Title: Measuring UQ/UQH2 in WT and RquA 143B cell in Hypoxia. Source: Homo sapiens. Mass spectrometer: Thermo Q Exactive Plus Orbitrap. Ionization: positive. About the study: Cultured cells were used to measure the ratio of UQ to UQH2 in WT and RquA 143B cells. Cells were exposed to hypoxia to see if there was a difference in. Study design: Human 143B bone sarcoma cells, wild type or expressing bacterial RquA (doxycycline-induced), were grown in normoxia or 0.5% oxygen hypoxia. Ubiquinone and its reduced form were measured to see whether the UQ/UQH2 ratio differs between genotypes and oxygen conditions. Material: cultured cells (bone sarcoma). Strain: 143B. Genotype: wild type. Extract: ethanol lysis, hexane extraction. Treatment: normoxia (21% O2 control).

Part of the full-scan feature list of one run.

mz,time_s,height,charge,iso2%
807.582,57,9.2e4,-,-
734.302,57,8.6e4,-,-
746.387,57,7.4e4,-,-
774.053,57,4.5e4,-,-
828.566,57,4.4e4,-,-
625.394,57,1.6e5,1,-
694.570,57,1.3e5,-,-
786.300,57,1.1e5,-,-
851.475,57,1.0e5,-,-
739.545,57,8.0e4,-,-
794.063,57,6.3e4,1,-
641.366,57,1.7e5,1,-
773.068,57,8.4e4,-,-
786.369,57,1.3e5,-,-
760.218,57,1.2e5,-,-
862.512,57,7.4e4,-,-
853.489,57,6.5e4,-,-
786.120,57,4.4e4,-,-
790.544,57,1.8e5,-,-
779.556,57,1.5e5,-,-
723.603,57,1.4e5,-,-
678.438,57,1.2e5,-,-
862.659,57,9.4e4,-,-
876.517,57,8.0e4,1,-
904.588,57,8.0e4,-,-
775.043,57,7.9e4,-,-
767.051,57,7.6e4,-,-
603.413,58,1.1e5,1,-
623.445,58,8.5e4,-,-
830.557,58,8.0e4,-,-
789.055,58,6.6e4,-,-
870.550,58,5.9e4,-,-
928.501,58,5.7e4,-,-
760.056,58,7.1e4,-,-
794.055,58,6.4e4,-,-
802.591,58,6.1e4,-,-
761.820,58,8.7e4,-,-
761.042,58,7.1e4,-,-
803.541,58,4.5e4,-,-
780.053,58,1.3e5,-,-
728.548,58,9.2e4,-,-
824.551,58,1.3e5,-,-
705.581,58,1.1e5,-,-
825.567,58,6.5e4,-,-
848.517,58,5.0e4,-,-
886.516,58,1.4e5,-,-
786.299,58,1.1e5,-,-
802.064,58,5.3e4,-,-
786.481,58,1.3e5,-,-
684.207,58,4.9e4,-,-
806.066,58,4.3e4,-,-
862.637,59,7.5e4,1,-
734.355,59,7.3e4,-,-
634.413,59,1.8e5,1,-
786.369,59,1.3e5,-,-
746.388,59,7.2e4,-,-
615.624,59,5.8e4,-,-
689.532,59,4.9e4,-,-
794.061,59,4.7e4,-,-
805.552,59,5.5e4,-,-
647.457,60,1.6e5,1,-
680.485,60,1.1e5,1,-
851.489,60,8.9e4,-,-
735.476,60,6.8e4,-,-
734.355,60,6.0e4,-,-
805.560,60,4.9e4,-,-
804.565,60,4.8e4,-,-
679.511,60,5.4e4,-,-
765.575,61,6.1e4,-,-
759.065,61,5.4e4,-,-
862.636,61,6.3e4,-,-
807.592,61,8.2e4,-,-
850.465,61,1.6e5,-,-
644.495,61,1.2e5,1,-
850.491,62,1.3e5,-,-
688.521,62,1.1e5,-,-
887.538,62,8.5e4,-,-
604.538,62,5.6e4,-,-
783.061,62,5.4e4,-,-
796.069,62,5.0e4,-,-
824.558,62,6.2e4,-,-
785.080,62,4.4e4,-,-
678.505,62,1.6e5,-,-
787.371,62,4.5e4,-,-
727.545,62,1.8e5,-,-
628.531,62,8.6e4,-,-
735.474,62,6.9e4,-,-
852.492,62,5.8e4,-,-
864.650,62,4.9e4,-,-
734.356,62,7.1e4,-,-
805.561,63,5.6e4,-,-
845.538,63,5.8e4,-,-
817.713,63,4.4e4,-,-
746.388,63,6.7e4,-,-
760.133,63,4.4e4,-,-
600.468,63,1.3e5,-,-
765.570,63,4.7e4,-,-
851.496,63,6.2e4,-,-
741.546,63,5.7e4,-,-
725.536,63,7.2e4,-,-
850.465,64,1.2e5,-,-
634.455,64,6.1e4,-,-
862.635,64,5.9e4,-,-
828.561,64,4.4e4,-,-
791.558,64,8.8e4,-,-
735.473,64,5.7e4,-,-
816.570,64,5.0e4,-,-
783.056,64,4.4e4,-,-
817.564,64,4.5e4,-,-
605.539,64,1.1e5,-,-
848.537,64,4.5e4,-,-
679.509,64,6.5e4,-,-
789.055,64,4.3e4,-,-
708.556,65,8.3e4,-,-
847.531,65,5.6e4,-,-
798.610,65,1.7e5,-,-
851.479,65,7.5e4,-,-
824.544,65,5.3e4,-,-
647.457,65,1.4e5,-,-
680.484,65,1.0e5,-,-
848.518,65,5.1e4,-,-
804.560,66,5.3e4,-,-
788.051,66,1.1e5,-,-
807.586,66,7.9e4,-,-
862.634,66,7.8e4,-,-
862.511,66,5.9e4,-,-
774.053,66,4.6e4,-,-
877.525,66,4.6e4,-,-
796.071,66,5.5e4,-,-
625.394,66,1.6e5,-,-
824.553,66,7.2e4,-,-
630.620,66,1.6e5,-,-
632.636,66,7.3e4,-,-
760.958,66,6.7e4,-,-
862.491,66,6.6e4,-,-
814.563,66,4.8e4,-,-
783.057,66,4.5e4,-,-
850.464,66,1.4e5,-,-
796.068,66,4.8e4,-,-
628.529,67,1.1e5,-,-
799.662,67,9.3e4,-,-
862.656,67,7.8e4,-,-
830.557,67,5.7e4,1,-
886.513,67,9.1e4,-,-
725.534,67,6.4e4,-,-
760.057,67,7.0e4,-,-
787.489,67,5.0e4,-,-
785.084,67,4.8e4,-,-
615.625,67,4.7e4,-,-
852.471,67,9.0e4,-,-
705.539,67,8.5e4,-,-
781.054,67,9.5e4,-,-
805.555,67,5.3e4,-,-
787.304,67,5.6e4,-,-
802.585,67,4.9e4,-,-
864.657,67,4.6e4,-,-
853.491,68,6.1e4,-,-
862.509,68,5.9e4,1,-
793.065,68,8.8e4,-,-
862.636,68,6.8e4,-,-
611.600,68,5.4e4,-,-
702.536,68,1.6e5,-,-
830.570,68,6.6e4,-,-
784.043,68,4.5e4,-,-
807.586,68,1.0e5,-,-
845.535,68,6.3e4,-,-
768.046,68,5.8e4,-,-
848.544,68,5.0e4,-,-
802.064,68,4.4e4,-,-
740.533,68,1.4e5,-,-
850.491,68,1.2e5,-,-
735.475,68,6.8e4,-,-
774.051,68,4.6e4,-,-
804.555,68,6.1e4,-,-
755.561,68,5.3e4,-,-
734.844,69,5.9e4,-,-
902.550,69,4.9e4,-,-
887.535,69,9.5e4,-,-
877.530,69,6.6e4,-,-
741.541,69,5.9e4,-,-
850.464,69,1.3e5,-,-
775.042,69,6.5e4,-,-
788.050,69,1.1e5,-,-
824.626,69,5.9e4,-,-
761.368,69,1.6e5,-,-
862.658,69,9.4e4,-,-
746.387,69,7.2e4,-,-
760.133,69,4.4e4,-,-
610.592,69,1.1e5,-,-
815.542,69,5.0e4,-,-
658.512,69,1.9e5,-,-
847.532,69,5.8e4,-,-
804.567,69,5.3e4,-,-
828.560,69,4.8e4,-,-
845.544,70,5.5e4,-,-
863.504,70,4.6e4,-,-
876.542,70,6.9e4,-,-
850.492,70,1.4e5,-,-
832.584,70,7.7e4,-,-
659.512,70,6.5e4,-,-
785.075,70,5.1e4,-,-
798.609,70,1.9e5,-,-
720.327,70,4.6e4,-,-
835.617,71,1.1e5,-,-
876.513,71,8.0e4,-,-
605.550,71,6.4e4,-,-
888.521,71,4.8e4,-,-
746.326,71,8.8e4,-,-
852.472,71,8.3e4,-,-
862.511,71,5.4e4,-,-
830.556,71,6.4e4,-,-
794.061,71,5.8e4,-,-
877.531,71,5.0e4,-,-
781.051,71,8.2e4,-,-
760.957,71,7.6e4,-,-
851.496,71,6.4e4,-,-
789.054,71,6.1e4,-,-
787.490,71,5.6e4,-,-
848.529,71,5.2e4,-,-
604.540,71,5.4e4,-,-
886.517,72,1.2e5,-,-
628.534,72,9.2e4,-,-
708.556,72,8.5e4,-,-
876.532,72,6.8e4,-,-
787.302,72,6.6e4,-,-
799.548,72,5.8e4,-,-
828.553,72,4.6e4,-,-
846.514,72,1.1e5,-,-
802.587,72,4.8e4,-,-
878.515,72,4.6e4,-,-
765.574,72,6.5e4,-,-
839.642,73,1.5e5,-,-
787.372,73,5.8e4,-,-
833.587,73,4.3e4,-,-
824.626,73,5.7e4,-,-
870.553,73,5.7e4,-,-
876.512,73,6.7e4,-,-
845.534,73,6.3e4,-,-
787.489,73,5.3e4,-,-
804.559,73,5.2e4,-,-
704.540,73,1.7e5,-,-
793.067,73,6.9e4,-,-
830.564,73,6.3e4,-,-
835.626,74,6.5e4,-,-
647.457,74,1.5e5,1,-
680.484,74,1.1e5,1,-
887.545,74,6.7e4,-,-
852.491,74,5.5e4,-,-
862.634,74,5.5e4,-,-
850.465,74,9.7e4,-,-
704.523,74,1.8e5,-,-
888.543,75,4.3e4,-,-
799.551,75,4.3e4,-,-
738.542,75,9.0e4,-,-
850.492,76,8.7e4,-,-
887.531,76,6.5e4,-,-
846.514,76,7.4e4,-,-
876.542,76,5.6e4,-,-
787.304,76,5.8e4,-,-
741.540,76,5.8e4,-,-
604.540,76,7.2e4,-,-
704.542,76,1.7e5,-,-
788.052,77,8.4e4,-,-
793.060,77,6.5e4,-,-
824.625,77,5.6e4,-,-
787.487,77,5.1e4,-,-
708.555,77,8.5e4,-,-
798.613,77,1.6e5,-,-
785.083,77,5.0e4,-,-
801.621,77,1.5e5,-,-
852.493,77,5.6e4,-,-
850.465,77,8.9e4,-,-
876.520,77,5.9e4,-,-
801.054,77,7.2e4,1,-
606.552,77,4.9e4,-,-
787.373,78,5.2e4,-,-
605.538,78,9.6e4,-,-
705.598,78,7.8e4,-,-
805.565,78,4.6e4,2,-
801.616,78,1.7e5,-,-
724.524,78,7.7e4,-,-
787.303,78,5.7e4,-,-
601.520,78,1.0e5,-,-
604.620,78,5.3e4,-,-
798.609,79,1.3e5,-,-
807.591,79,9.6e4,-,-
605.551,79,7.1e4,-,-
793.065,79,6.1e4,1,-
876.517,79,4.9e4,-,-
611.598,79,4.8e4,-,-
615.625,79,4.3e4,-,-
807.578,79,9.9e4,-,-
804.556,79,5.3e4,-,-
678.510,80,8.6e4,-,-
850.466,80,9.0e4,-,-
760.055,80,5.1e4,-,-
604.540,80,7.7e4,-,-
830.558,80,5.1e4,-,-
629.545,80,5.0e4,-,-
610.593,81,1.2e5,-,-
760.957,81,7.2e4,-,-
734.844,81,5.0e4,-,-
724.517,81,9.0e4,-,-
876.517,81,4.7e4,-,-
828.564,81,4.5e4,-,-
628.532,82,1.2e5,-,-
761.215,82,7.9e4,-,-
716.559,82,1.4e5,-,-
738.553,82,5.7e4,1,-
664.459,82,5.3e4,-,-
787.486,82,5.0e4,-,-
801.618,82,1.8e5,-,-
804.562,82,4.4e4,-,-
801.055,82,8.2e4,-,-
705.582,82,7.4e4,-,-
760.958,83,6.2e4,-,-
827.693,83,4.6e4,-,-
798.611,83,1.6e5,-,-
835.629,83,6.0e4,-,-
816.569,83,4.4e4,-,-
724.517,83,7.3e4,-,-
830.558,83,4.8e4,-,-
863.643,83,4.8e4,-,-
724.529,84,7.0e4,-,-
605.538,84,1.1e5,-,-
835.614,84,8.0e4,-,-
876.540,84,5.3e4,-,-
704.546,84,1.5e5,-,-
785.083,84,4.4e4,-,-
793.067,84,6.1e4,-,-
846.515,84,5.8e4,-,-
628.522,84,1.1e5,-,-
824.647,84,7.9e4,-,-
672.531,84,7.3e4,-,-
804.567,84,4.7e4,-,-
790.532,85,1.7e5,-,-
735.474,85,5.4e4,-,-
728.552,85,7.7e4,-,-
664.449,85,8.2e4,-,-
846.530,85,5.7e4,-,-
851.487,85,5.3e4,-,-
785.070,85,4.4e4,-,-
790.554,85,1.8e5,-,-
724.522,85,7.4e4,-,-
741.540,85,5.0e4,-,-
629.542,85,4.6e4,-,-
705.601,85,7.1e4,-,-
824.624,86,5.3e4,-,-
708.553,86,8.3e4,-,-
870.555,86,5.5e4,-,-
765.570,86,6.0e4,-,-
787.373,86,6.8e4,-,-
790.556,87,1.8e5,-,-
738.551,87,5.8e4,-,-
852.491,87,4.9e4,1,-
628.516,87,1.1e5,-,-
724.518,87,7.6e4,-,-
805.563,87,4.4e4,-,-
765.578,87,5.2e4,-,-
787.485,88,5.1e4,-,-
790.555,88,1.5e5,-,-
781.557,88,1.2e5,-,-
790.532,88,1.6e5,-,-
835.615,88,7.9e4,-,-
765.584,88,4.7e4,-,-
628.529,88,1.1e5,1,-
734.473,88,1.1e5,1,-
863.640,88,5.5e4,-,-
705.582,89,8.0e4,-,-
824.630,89,6.2e4,-,-
755.564,89,4.8e4,-,-
845.541,89,4.4e4,-,-
830.562,89,4.7e4,-,-
629.545,89,5.1e4,-,-
631.624,90,7.6e4,-,-
724.517,90,6.0e4,-,-
728.547,90,6.7e4,-,-
835.627,90,6.7e4,-,-
787.372,90,6.9e4,-,-
824.645,90,6.2e4,-,-
839.641,91,1.6e5,-,-
735.474,91,5.1e4,-,-
853.488,91,4.5e4,-,-
653.554,91,4.3e4,-,-
819.610,91,9.8e4,-,-
835.614,91,7.5e4,-,-
864.655,91,6.5e4,-,-
760.957,91,6.3e4,-,-
647.457,91,1.1e5,-,-
863.639,91,4.7e4,-,-
788.051,92,7.2e4,-,-
738.546,92,7.2e4,-,-
852.497,92,5.8e4,-,-
802.683,92,4.4e4,-,-
887.539,92,7.0e4,-,-
802.693,93,4.3e4,-,-
786.300,93,1.4e5,-,-
605.546,93,9.0e4,-,-
751.547,93,8.7e4,-,-
793.067,93,7.5e4,1,-
